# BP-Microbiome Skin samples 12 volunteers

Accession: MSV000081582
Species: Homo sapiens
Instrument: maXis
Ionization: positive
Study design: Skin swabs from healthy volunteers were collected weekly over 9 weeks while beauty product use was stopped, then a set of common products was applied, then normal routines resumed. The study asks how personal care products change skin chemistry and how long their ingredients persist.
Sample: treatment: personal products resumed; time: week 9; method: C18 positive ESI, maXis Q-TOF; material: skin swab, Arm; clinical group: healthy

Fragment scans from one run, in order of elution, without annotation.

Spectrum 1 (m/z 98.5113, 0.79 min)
98.512 100
87.003 51

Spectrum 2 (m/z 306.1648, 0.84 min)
175.069 100
306.169 80
288.159 46
135.007 33
201.116 33
114.059 30
155.117 29
219.135 29
184.032 28
111.115 26
132.102 25
147.078 25
143.110 24
172.966 19
254.994 19
290.975 19
217.007 19
270.929 18
132.062 18
176.073 18
270.145 17
129.064 17

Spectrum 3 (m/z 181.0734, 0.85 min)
159.969 100
162.007 69
131.975 68
119.053 64
141.960 59
129.104 58
106.994 50
163.036 45
132.103 43
161.970 40
100.936 38
158.042 37
145.925 34
113.957 29
157.937 28
158.004 26
165.050 26
162.028 25
99.077 22
97.965 21
158.064 20
123.948 17

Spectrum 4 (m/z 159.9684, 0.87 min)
159.972 100
97.973 44
97.062 36
131.948 36
113.959 32
131.975 32
141.065 31
149.990 30
96.048 25
141.954 23
90.949 21
129.960 21
133.154 4

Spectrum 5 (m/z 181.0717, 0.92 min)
181.073 100
159.970 52
170.084 25
135.095 24
143.999 20
141.964 19
160.010 18
138.974 18
95.975 17
137.087 17
158.978 17
154.049 16
129.098 16
138.062 14
162.010 14
129.980 14
97.966 13
145.098 13
156.138 12
161.967 11
155.104 8
163.072 6

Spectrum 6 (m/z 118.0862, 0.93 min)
118.085 100
102.050 12

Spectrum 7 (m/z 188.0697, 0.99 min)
146.062 100
118.063 98
188.072 97
162.013 42
170.060 39
84.961 38
179.085 37
132.099 37
117.930 34
84.087 33
143.113 30
182.949 27
166.984 24
148.008 18
101.929 4

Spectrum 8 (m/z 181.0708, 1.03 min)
181.071 100
159.968 38
141.956 36
113.962 32
159.942 21
121.971 19
157.975 17
97.964 15
139.963 15
142.056 13
99.085 12
143.956 12
160.181 11
141.977 11
146.067 11
176.989 11
177.791 10
158.062 10
177.971 4

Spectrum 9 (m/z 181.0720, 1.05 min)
181.074 100
159.973 62
138.064 47
97.968 41
141.958 34
163.115 29
154.965 26
139.079 26
158.973 25
139.983 24
133.085 23
107.050 22
84.082 21
137.084 21
135.942 20
164.114 20
164.081 19
161.075 18
134.013 17
108.056 17
163.059 17
165.094 16

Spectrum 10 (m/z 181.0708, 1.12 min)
181.072 100
159.971 81
141.957 29
113.968 21
177.985 20
163.058 19
159.998 18
140.038 18
157.972 17
178.014 17
137.085 16
124.049 16
90.952 15
140.980 14
162.008 13
95.072 12
145.993 12
133.949 12
175.980 11

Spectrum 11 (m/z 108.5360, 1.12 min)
98.508 100
90.945 21
99.220 19
87.000 10
98.589 9

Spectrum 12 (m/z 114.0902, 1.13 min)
114.091 100
113.057 26
113.432 4

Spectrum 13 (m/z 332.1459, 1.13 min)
149.061 100
133.104 64
107.070 55
217.118 46
150.064 43
254.118 38
265.279 36
295.195 36
105.029 35
313.311 35
236.967 34
267.827 34
149.098 31
199.067 24
90.060 5
313.917 5

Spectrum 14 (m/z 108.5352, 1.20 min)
98.511 100
96.007 54
97.512 53
87.005 35
90.952 28
98.197 15

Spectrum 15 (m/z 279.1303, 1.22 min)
116.069 100
120.077 57
235.109 55
179.090 50
218.106 49
233.129 47
149.039 46
238.944 44
200.985 42
191.113 40
279.131 36
262.102 34
80.945 33
154.968 31
184.021 31
195.115 29
166.086 26
206.095 26
263.088 24
238.969 19
183.083 5

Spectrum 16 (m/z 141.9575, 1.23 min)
107.089 100
99.075 91
115.038 88
113.059 77
95.047 75
96.049 40

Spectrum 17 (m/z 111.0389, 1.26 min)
96.011 100
99.012 95
99.028 76
109.041 55
87.004 52
88.024 45

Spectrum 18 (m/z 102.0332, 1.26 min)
99.528 100
99.910 22
99.676 15
100.314 5

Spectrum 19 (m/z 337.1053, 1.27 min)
233.108 100
320.206 84
258.852 82
228.085 81
235.113 77
209.094 74
136.905 73
225.119 73
273.041 64
182.082 63
227.176 60
107.068 58
279.075 56
189.049 53
329.194 37

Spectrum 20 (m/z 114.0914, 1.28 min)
114.089 100
113.030 17
114.117 13

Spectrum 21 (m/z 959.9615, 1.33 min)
959.968 100
142.044 38
674.426 38
831.061 36
411.037 30
716.922 30
508.821 30
724.404 30
759.200 30
390.916 28
249.070 28
800.993 27
227.077 25
957.068 25
750.837 25
530.888 24
846.028 24
848.470 22
930.575 22
446.949 21
678.308 19
782.991 19

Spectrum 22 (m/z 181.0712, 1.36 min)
181.072 100
159.968 66
97.967 52
113.961 47
148.977 46
157.982 39
177.979 39
141.961 34
124.043 32
129.980 32
138.988 29
114.953 28
88.110 18

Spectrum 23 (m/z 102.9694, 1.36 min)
88.024 100
90.526 74
79.515 49

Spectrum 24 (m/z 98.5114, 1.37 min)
87.005 100
98.510 85
90.945 59

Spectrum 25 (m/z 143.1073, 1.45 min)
143.105 100
125.955 76
132.023 76
84.959 75
85.064 74
140.035 73
91.026 67
124.948 64
125.095 61
109.033 58
123.968 39

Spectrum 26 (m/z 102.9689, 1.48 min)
79.020 100
88.032 94
91.026 91
97.030 65

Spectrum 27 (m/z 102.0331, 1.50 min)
88.022 100
97.029 51
92.873 45
79.018 26

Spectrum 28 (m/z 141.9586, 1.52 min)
125.096 100
113.026 60
113.974 32
109.004 31
106.994 24
138.990 13
125.122 10

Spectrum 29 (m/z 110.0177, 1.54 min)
96.010 100
97.024 95
79.015 85
99.014 77
99.994 68
87.003 65
100.029 60
99.129 28
98.872 23

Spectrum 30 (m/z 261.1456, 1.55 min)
213.899 100
157.064 98
152.108 97
225.155 97
101.054 89
86.093 87
234.899 77
132.103 72
191.182 64
159.098 61
222.028 56
243.226 54
244.138 30

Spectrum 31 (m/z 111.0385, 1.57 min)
87.004 100
99.013 72
106.014 64
109.033 57

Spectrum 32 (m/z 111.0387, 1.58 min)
99.011 100
105.013 45
87.003 40
74.975 36

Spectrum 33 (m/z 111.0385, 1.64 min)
87.002 100
99.012 49
96.007 41
102.048 18

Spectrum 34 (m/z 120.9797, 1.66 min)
84.958 100

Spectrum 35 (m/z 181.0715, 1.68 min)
181.070 100
113.963 67
97.969 62
177.985 50
159.979 43
124.051 33
165.111 32
106.943 31
143.079 30
163.003 30
141.958 26
157.967 26
135.951 25
88.933 23
97.992 23
131.973 22
139.957 20
125.059 20
158.973 20
90.941 18

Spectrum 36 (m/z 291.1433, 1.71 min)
291.143 100
113.068 49
191.077 43
261.887 43
234.896 41
248.891 40
133.067 36
265.133 32
266.920 29
132.096 28
227.128 27
144.053 4

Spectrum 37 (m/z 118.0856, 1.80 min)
118.084 100
99.952 16

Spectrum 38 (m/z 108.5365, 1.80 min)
95.014 100
87.004 75
94.078 49
96.069 39
98.006 22

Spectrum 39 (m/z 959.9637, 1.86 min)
959.964 100
431.427 34
545.828 31
868.630 31
194.095 28
547.776 25
851.780 24
789.815 24
601.968 23
779.979 23
637.166 22
732.948 22
274.953 21
691.968 21
734.009 20
957.967 20
278.083 18
870.013 18
856.544 17
921.997 17
767.031 16
868.911 16

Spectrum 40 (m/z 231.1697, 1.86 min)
179.130 100
222.159 56
194.084 47
195.902 44
214.900 36

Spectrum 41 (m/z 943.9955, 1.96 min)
744.624 100
715.002 92
315.020 90
432.022 75
941.358 75
451.499 64
755.556 62
757.027 62
614.716 61
452.725 57
804.660 57
337.114 56
708.860 56
569.060 51
864.930 44
641.025 34
802.356 30
798.357 28
941.590 25
878.447 15
301.296 10
332.383 10

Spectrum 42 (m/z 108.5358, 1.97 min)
98.512 100
90.946 35
89.509 33
85.313 26
98.893 16
91.406 8
97.516 5
84.778 3

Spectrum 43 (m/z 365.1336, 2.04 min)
365.138 100
317.201 75
363.258 52
192.070 50
225.078 47
241.165 44
102.054 43
305.131 42
130.055 39
152.101 39
224.089 39
277.090 39
363.152 39
313.097 38
303.159 34
349.100 33
347.053 29
167.067 28
337.089 19
253.140 14
294.179 12
323.881 11

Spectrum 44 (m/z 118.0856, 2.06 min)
118.086 100
74.939 19

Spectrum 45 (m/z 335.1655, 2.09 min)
335.166 100
132.099 16
198.070 14
218.039 14
265.140 13
289.117 13
149.061 12
188.064 12
326.167 11
184.075 10
173.120 10
272.896 10
149.090 9
290.081 9
151.061 9
229.098 9
263.037 9
205.078 7
203.243 6
224.205 6
188.173 6
250.103 6

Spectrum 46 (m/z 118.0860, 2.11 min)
118.083 100
107.901 12

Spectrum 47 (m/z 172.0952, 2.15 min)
131.975 100
140.040 97
143.108 92
144.103 75
115.091 9
151.048 9

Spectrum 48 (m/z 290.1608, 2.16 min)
139.035 100
123.047 63
165.056 59
147.051 51
207.061 51
86.095 38
176.051 35
163.046 34
138.071 32
120.084 32
161.052 31
186.071 31
197.086 31
174.044 30
273.123 30
151.051 27
118.988 27
257.141 27
270.190 27
95.082 26
127.039 25
178.215 25

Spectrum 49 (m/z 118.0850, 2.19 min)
118.086 100
116.965 47
117.993 27
116.980 18

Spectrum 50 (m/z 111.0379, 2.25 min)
99.012 100
98.510 64
87.007 33
98.531 32
109.511 32
87.501 27
98.207 12
103.543 12
79.218 6

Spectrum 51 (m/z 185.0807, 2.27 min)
185.083 100
175.037 49
157.089 42
139.112 41
153.046 41
151.036 39
162.001 38
157.026 37
154.056 36
169.043 34
95.084 33
121.099 33
139.040 29
110.071 27
148.974 25
115.980 24
126.064 24
155.057 20
125.986 10

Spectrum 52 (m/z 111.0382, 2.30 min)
96.008 100
97.028 86
87.003 52
88.019 48
79.015 46
99.014 44
99.856 18
101.044 12

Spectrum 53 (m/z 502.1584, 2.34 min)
502.161 100
451.686 28
228.884 27
344.048 26
327.692 25
493.261 24
417.385 23
272.982 23
361.245 22
317.080 21
239.000 20
283.145 20
272.017 19
471.092 19
460.192 18
449.150 18
277.106 17
171.029 17
242.142 17
231.990 16
229.068 15
454.906 15

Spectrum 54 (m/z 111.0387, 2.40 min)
99.009 100
97.030 47
99.117 19
107.942 18
99.063 11

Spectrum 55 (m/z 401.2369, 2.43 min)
239.145 100
401.241 99
89.066 82
140.066 68
285.155 64
177.124 59
265.153 56
81.037 54
133.078 54
159.071 53
108.074 51
197.165 50
147.109 49
195.124 49
81.067 47
244.147 47
86.093 46
207.158 45
225.145 45
123.120 44
241.150 44
346.142 44

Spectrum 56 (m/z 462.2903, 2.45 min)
445.270 100
446.268 41
239.147 33
89.056 32
145.083 32
251.151 32
423.986 22
462.293 19
91.070 17
194.988 17
265.098 16
307.131 16
308.093 16
408.687 16
133.087 15
389.244 15
260.120 15
333.979 14
417.953 14
389.044 14
415.061 14
118.086 14

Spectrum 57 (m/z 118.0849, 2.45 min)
118.086 100
76.371 19
115.548 11

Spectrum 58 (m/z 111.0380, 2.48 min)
99.014 100
96.011 93
87.001 76
100.033 65
78.000 20

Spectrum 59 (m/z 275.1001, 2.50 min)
275.104 100
159.089 74
202.079 74
152.194 58
184.071 52
87.046 44
146.065 42
162.101 41
130.064 41
259.147 38
118.071 37
221.127 37
188.072 36
230.038 34
153.095 33
185.139 33
167.108 33
160.097 31
222.942 31
273.126 31
257.130 30
188.113 29

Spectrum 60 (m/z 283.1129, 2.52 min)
283.113 100
260.031 30
241.020 27
281.175 26
154.002 25
157.123 25
209.117 25
95.088 24
125.073 24
243.129 24
123.047 23
273.162 23
127.075 23
261.058 23
265.166 21
189.123 19
165.081 18
209.060 18
170.045 17
240.129 15
281.132 15
263.911 13
